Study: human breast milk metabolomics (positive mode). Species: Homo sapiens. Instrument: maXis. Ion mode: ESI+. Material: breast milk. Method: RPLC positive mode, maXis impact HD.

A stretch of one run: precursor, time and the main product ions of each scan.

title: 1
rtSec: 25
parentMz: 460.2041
MZ: [118.087,200.045,191.040,145.049,163.061,127.039,281.072,272.066,279.039,116.073,119.089,182.034,263.060,120.066,189.014,97.031,362.098,147.038,170.033,323.084,177.011,91.039,254.057,169.027,399.075,261.027,85.029,147.090]
I: [9999,1638,1584,1243,1072,920,797,788,753,746,629,604,493,484,471,430,405,342,338,335,332,319,313,269,269,266,256,244]

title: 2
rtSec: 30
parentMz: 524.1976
MZ: [165.055,136.076,182.081,166.060,184.077,123.043,163.058,183.083,91.056,119.048,148.055,103.056,121.065,147.044,147.094,200.050,365.096,164.955,189.006,192.051,182.125,261.027,187.116,110.035,266.997,183.114,281.230,159.042]
I: [9999,9374,6601,2073,2073,1456,1074,1063,946,861,850,839,839,818,807,807,807,786,786,786,776,754,744,723,723,701,701,691]

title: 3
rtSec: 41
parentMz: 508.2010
MZ: [120.081,166.086,131.049,167.089,121.084,149.061,103.055,163.057,279.043,136.037,85.034,145.049,105.122,109.109,109.030,149.080,195.957,365.102,119.073,505.059,127.041,225.037,97.028,119.980,184.007,254.086,111.049,164.070]
I: [9999,7558,1225,1202,1003,812,665,613,366,318,314,314,310,294,287,287,287,274,271,259,255,255,251,247,247,243,239,239]

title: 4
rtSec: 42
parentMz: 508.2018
MZ: [166.086,120.081,121.083,167.090,131.048,149.062,103.056,145.052,365.100,129.051,279.040,97.028,127.035,152.061,87.033,169.098,251.940,170.087,204.074,116.844,141.105,195.944,91.051,104.057,168.100,259.009,128.039,275.855]
I: [9999,7577,2127,1495,920,805,762,719,647,640,640,532,525,525,511,511,489,475,475,467,467,467,460,453,438,438,431,424]

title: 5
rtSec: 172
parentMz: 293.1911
MZ: [102.092,202.108,145.050,123.117,84.082,128.109,99.044,101.951,110.100,193.146,81.070,203.114,77.037,237.053,284.189,118.972,156.075,101.023,170.871,220.935,130.998,146.058,96.102,124.117,228.120,237.133,81.936,219.095]
I: [9999,8481,7494,4353,1924,1714,1701,1011,974,950,925,912,888,888,863,839,789,765,752,752,740,740,727,727,727,715,703,690]

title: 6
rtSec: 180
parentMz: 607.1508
MZ: [301.074,329.065,302.073,303.067,302.119,226.025,330.078,301.010,300.304,279.091,199.090,366.236,146.067,364.113,487.151,557.225,151.823,477.886,280.098,295.012,208.014,294.292,389.060,184.159,531.922,542.958,403.934,507.995]
I: [9999,1542,1330,1089,477,467,457,422,387,377,371,366,321,316,316,306,301,301,296,296,291,291,291,286,281,276,271,271]

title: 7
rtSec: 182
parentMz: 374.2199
MZ: [243.088,216.078,172.087,198.068,200.086,359.145,190.095,112.053,224.126,191.102,173.090,161.082,246.964,147.008,184.083,202.099,210.104,336.676,157.070,172.951,209.963,237.935,260.954,176.089,187.114,204.935,332.959,170.085]
I: [9999,1853,1518,1098,883,823,617,583,575,566,506,489,489,480,480,480,480,472,463,463,454,454,446,420,420,420,420,412]

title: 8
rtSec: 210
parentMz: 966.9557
MZ: [326.170,231.099,540.269,473.222,213.087,310.175,542.250,308.160,327.173,330.164,243.134,86.097,203.104,298.181,312.154,543.251,560.255,508.275,524.239,760.368,439.217,637.325,541.270,655.328,742.364,869.426,280.170,185.094]
I: [9999,6655,6606,5551,5331,4423,4375,3659,3466,3261,3213,2861,2715,2702,2678,2629,2605,2546,2510,2461,2363,2363,2279,2242,2230,2230,2206,2169]

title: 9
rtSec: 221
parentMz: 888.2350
MZ: [286.176,120.081,211.143,183.152,287.179,191.118,189.124,86.099,129.103,284.161,241.082,212.146,219.112,449.205,80.948,369.187,515.280,184.148,442.696,732.203,167.086,170.186,399.254,406.788,268.171,331.148,386.238,161.090]
I: [9999,3125,2585,2522,2270,1697,1427,1373,1167,1131,1050,915,906,898,835,826,745,709,655,655,646,646,646,646,619,619,619,610]

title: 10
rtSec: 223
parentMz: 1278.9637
MZ: [1278.956,858.406,931.935,286.175,215.900,237.053,730.349,859.395,386.254,1161.220,1235.201,1012.442,501.983,930.922,842.169,1080.480,287.186,1159.615,1253.658,183.148,962.844,1190.427,1149.604,1150.933,1159.256,644.606,1050.561,980.105]
I: [9999,1877,1806,1544,1421,1385,1385,1385,1351,1299,1299,1280,1263,1263,1246,1228,1210,1210,1210,1193,1193,1193,1175,1175,1175,1158,1158,1140]

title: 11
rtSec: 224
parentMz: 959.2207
MZ: [286.176,211.145,183.150,287.178,859.402,189.124,212.147,184.155,143.115,858.409,171.117,385.248,86.096,129.069,288.189,672.317,858.899,654.978,199.071,454.738,787.878,346.129,543.260,621.282,758.660,884.156,660.637,793.255]
I: [9999,2583,2396,1133,707,679,671,609,528,443,421,401,337,337,320,317,300,286,264,247,244,236,236,233,233,230,227,224]

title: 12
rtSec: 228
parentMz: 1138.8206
MZ: [286.177,287.182,211.142,120.083,189.125,385.243,183.146,289.189,86.099,1074.545,127.041,229.991,881.958,198.048,288.183,1067.549,1099.742,144.066,201.080,659.217,212.148,132.051,169.130,960.933,987.712,1067.035,725.232,914.479]
I: [9999,3120,2654,2024,1893,1512,1405,1202,1190,1155,988,988,952,940,869,857,821,798,785,785,774,750,750,750,750,750,738,738]

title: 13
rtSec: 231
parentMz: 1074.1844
MZ: [286.176,211.144,183.151,287.181,189.124,385.242,244.092,138.055,168.064,366.132,227.068,197.128,171.074,204.092,315.133,603.303,211.178,430.177,183.182,355.231,513.196,903.895,288.184,939.820,614.755,169.135,155.054,827.887]
I: [9999,2556,2315,1423,1272,1006,445,379,379,362,358,341,303,300,300,296,293,293,289,289,283,276,269,269,262,258,255,255]

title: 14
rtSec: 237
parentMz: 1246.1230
MZ: [286.178,183.151,774.360,126.056,853.884,204.086,1246.125,168.073,366.139,1103.532,144.066,171.079,287.179,211.144,1213.090,385.250,1103.043,169.139,509.228,487.183,1094.523,975.951,990.956,138.908,987.961,686.461,991.888,299.168]
I: [9999,2261,1782,1594,1463,1449,1434,1421,1406,1290,1188,1174,1174,1116,1102,1072,1072,1044,1044,1029,1029,971,942,928,928,898,884,870]

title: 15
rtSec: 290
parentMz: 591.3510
MZ: [278.191,233.133,279.194,105.071,91.054,234.137,117.071,155.086,205.102,191.087,280.198,179.086]
I: [9999,2319,2314,606,592,538,432,395,310,271,247,217]

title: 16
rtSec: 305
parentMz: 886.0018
MZ: [226.117,211.143,101.071,183.149,226.157,197.131,115.085,136.076,86.099,199.117,341.178,212.140,211.116,159.096,129.101,461.729,110.071,395.168,120.079,323.129,624.366,209.092,243.112,471.231,572.328,185.092,767.427,233.136]
I: [9999,4321,3689,3088,2949,2898,2658,2539,2281,2230,2213,2196,2143,2109,2092,2058,2024,1972,1955,1955,1904,1853,1836,1766,1732,1698,1647,1629]

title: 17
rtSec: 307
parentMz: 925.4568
MZ: [226.119,101.073,211.144,129.104,183.151,323.168,922.009,169.136,436.255,198.126,159.090,233.130,197.132,268.129,110.070,340.156,354.173,226.155,266.155,568.831,208.107,625.387,129.067,171.076,157.095,598.311,200.137,339.200]
I: [9999,5883,5390,5307,5288,5063,4958,3991,3867,3684,3559,3518,3127,3086,3003,2900,2778,2695,2654,2612,2551,2531,2510,2510,2490,2448,2386,2325]

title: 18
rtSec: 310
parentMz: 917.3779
MZ: [226.120,183.151,200.143,197.130,410.241,436.252,124.109,327.161,110.075,211.143,198.140,169.130,640.384,286.178,157.060,185.093,181.094,308.200,354.181,204.096,115.090,305.165,286.135,444.236,112.078,453.247,217.140,281.164]
I: [9999,4404,4050,3308,3308,3171,3110,3091,2876,2798,2446,2427,2329,2212,2171,2171,2152,2152,2132,2074,2035,1957,1918,1878,1839,1800,1742,1722]

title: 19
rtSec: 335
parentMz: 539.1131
MZ: [539.112,482.098,411.133,421.108,99.986,387.160,480.102,453.150,172.100,395.085,383.897,433.894,315.062,319.321,322.973,450.085,227.079,411.077,357.035,321.164,376.066,255.092,394.097,537.099,250.950,458.080,330.056,410.778]
I: [9999,1368,939,939,926,887,887,873,861,821,808,795,769,756,756,756,743,743,730,717,717,691,691,691,678,678,665,665]

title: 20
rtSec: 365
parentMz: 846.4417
MZ: [119.086,415.210,135.081,437.193,281.139,147.067,416.213,86.100,50.943,85.028,220.121,486.240,417.221,499.061,520.776,469.235,365.077,226.121,649.703,808.013,136.089,410.223,647.349,103.052,261.155,555.931,604.134,622.982]
I: [9999,7973,4189,3420,1849,1693,1623,1483,1291,1274,1204,1186,1152,1117,1117,1099,1082,1064,1047,1047,1030,1030,1012,960,960,960,942,942]

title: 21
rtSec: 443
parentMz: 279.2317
MZ: [149.024,121.027,150.028,167.036,191.090,151.028,233.123,119.967,163.041,237.115,221.015,117.070,103.054,168.061,201.052,229.928,218.106,91.055,93.037,124.082,143.082,107.086,155.086,219.057,202.046,193.111,115.052,179.999]
I: [9999,1872,1229,911,814,799,651,533,525,518,511,503,474,474,459,444,437,429,422,422,422,414,385,385,377,370,363,363]

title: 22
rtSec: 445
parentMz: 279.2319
MZ: [149.024,150.028,117.072,121.028,191.084,205.099,202.080,190.910,117.037,122.031,77.040,96.112,133.100,82.947,111.123,179.061,183.884,98.033,148.063,218.108,152.066,162.108,233.132,204.095,189.077,167.040,135.116,227.886]
I: [9999,2088,1257,1177,757,544,463,449,441,426,412,412,412,397,397,390,390,382,368,368,353,353,353,338,323,309,301,301]

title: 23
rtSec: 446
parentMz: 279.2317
MZ: [149.024,121.030,105.067,149.055,117.073,150.024,191.090,129.076,155.091,123.046,193.121,219.054,263.904,176.115,101.074,161.132,171.115,206.112,220.062,108.045,167.034,218.102,45.037,168.084,178.087,216.090,190.078,192.090]
I: [9999,1665,1186,979,879,815,558,522,464,457,415,407,407,400,386,372,365,365,365,357,343,343,336,336,336,336,329,315]

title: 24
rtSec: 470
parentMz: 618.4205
MZ: [247.207,291.231,273.221,574.389,618.419,133.086,165.100,275.133,373.047,249.931,289.937,164.957,117.052,242.845,161.079,447.253,191.101,206.135,392.837,149.095,166.092,460.953,504.824,540.007,192.115,205.052,205.103,558.018]
I: [9999,8295,5424,4626,3776,3669,3669,3564,3510,3403,3403,3352,3298,3244,3191,3191,3086,3086,3032,2978,2978,2978,2978,2978,2873,2873,2873,2873]

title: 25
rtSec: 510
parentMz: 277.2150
MZ: [149.023,150.029,191.087,121.027,155.084,105.070,218.118,173.132,204.092,192.098,201.168,172.915,175.968,136.102,168.036,189.069,205.100,117.072,150.931,187.117,151.939,201.044,217.885,195.063,277.218,137.973,189.164,166.078]
I: [9999,1661,1605,1520,1492,1363,1321,1164,1065,1051,966,895,824,810,795,781,752,738,724,710,696,696,682,668,639,625,625,611]

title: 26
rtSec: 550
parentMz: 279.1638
MZ: [149.027,121.033,150.029,218.113,191.086,149.066,91.057,178.092,201.056,208.090,206.107,95.084,233.140,217.105,155.094,116.065,135.051,167.043,250.064,204.096,219.063,105.069,151.009,104.077,241.158,163.099,184.889,249.078]
I: [9999,1631,1432,1257,1120,996,884,859,846,809,760,722,710,698,685,648,648,648,635,622,622,610,598,585,548,511,498,498]

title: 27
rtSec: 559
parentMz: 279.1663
MZ: [149.027,233.144,121.030,221.115,105.075,150.030,91.055,106.069,155.092,219.139,177.169,193.889,117.074,191.089,201.053,133.022,156.067,158.085,101.058,205.118,204.110,167.046,172.103,210.097,211.922,203.091,179.084,218.113]
I: [9999,2673,1753,1493,1319,1284,1267,1215,1198,1180,1094,1042,1007,1007,972,920,903,903,886,886,868,816,816,816,816,798,781,781]

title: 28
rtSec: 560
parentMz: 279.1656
MZ: [149.027,150.028,204.103,121.032,178.078,91.059,191.088,105.072,219.066,143.088,202.862,220.097,192.091,166.125,152.092,152.065,167.041,172.104,219.124,54.895,218.112,277.181,196.063,211.139,163.080,240.977,171.885,205.111]
I: [9999,2221,1897,1828,1418,1367,1299,1247,1230,1128,1128,1128,1111,1094,1042,1025,1008,1008,991,957,940,940,923,923,906,906,889,889]

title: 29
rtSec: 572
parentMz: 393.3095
MZ: [149.028,393.306,150.029,170.999,121.030,173.113,281.182,148.886,192.906,391.185,95.060,112.940,199.009,226.975,135.088,119.086,349.247,207.098,146.918,168.043,213.123,167.036,391.440,206.121,303.237,201.095,277.117,282.119]
I: [9999,1531,1283,745,650,603,490,437,420,420,414,414,408,402,390,378,378,372,366,366,366,360,355,349,349,343,337,331]

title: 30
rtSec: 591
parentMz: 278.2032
MZ: [149.029,205.117,201.056,141.083,219.073,105.072,152.073,219.167,220.121,218.117,238.269,121.105,169.044,126.969,135.932,151.035,223.921,130.097,202.088,125.061,177.109,203.095,155.071,251.150,79.054,123.084,128.074,107.091]
I: [9999,1545,1478,1462,1163,1146,1063,1063,1047,1013,1013,980,964,947,947,947,947,930,930,914,914,914,897,897,880,880,880,864]
